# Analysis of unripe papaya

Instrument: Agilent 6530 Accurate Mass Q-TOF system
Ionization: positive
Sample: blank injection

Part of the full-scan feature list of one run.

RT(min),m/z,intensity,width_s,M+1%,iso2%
18.37,154.968,1.4e3,10,-,-
18.38,130.967,1.3e3,24,-,-
18.39,151.041,1.3e3,9,-,-
18.39,186.958,1.2e3,2,-,-
18.40,124.963,1.7e3,35,-,-
18.40,207.086,1.4e3,16,-,-
18.42,117.935,1.3e3,30,-,-
18.42,133.014,1.4e3,26,-,-
18.43,70.958,1.5e3,13,-,-
18.43,172.973,1.4e3,16,-,-
18.47,182.978,2.2e3,9,-,-
18.49,131.930,1.6e3,28,-,-
18.53,157.966,1.3e3,15,-,-
18.56,116.976,1.3e3,11,-,-
18.57,182.980,2.0e3,9,-,-
18.59,175.976,1.9e3,15,-,-
18.60,88.932,1.5e3,73,-,-
18.65,182.978,1.6e3,5,-,-
18.66,154.967,1.2e3,9,-,-
18.67,172.971,1.2e3,5,-,-
18.69,77.502,1.3e3,15,-,-
18.69,59.051,1.5e3,9,-,-
18.71,182.981,1.9e3,3,-,-
18.76,182.979,1.6e3,2,-,-
18.77,172.974,1.4e3,16,-,-
18.77,142.961,1.3e3,5,-,-
18.77,154.965,1.2e3,5,-,-
18.78,207.086,1.4e3,26,-,-
18.81,116.976,1.4e3,15,-,-
18.81,126.966,1.4e3,10,-,-
18.83,70.958,1.5e3,16,-,-
18.84,182.978,1.6e3,2,-,-
18.85,99.927,1.2e3,7,-,-
18.86,182.980,1.9e3,4,-,-
18.86,154.965,1.2e3,2,-,-
18.88,144.981,1.4e3,17,-,-
18.91,251.184,2.4e3,6,-,-
18.92,157.965,1.3e3,10,-,-
18.94,151.043,1.5e3,7,-,-
18.95,105.955,1.2e3,8,-,-
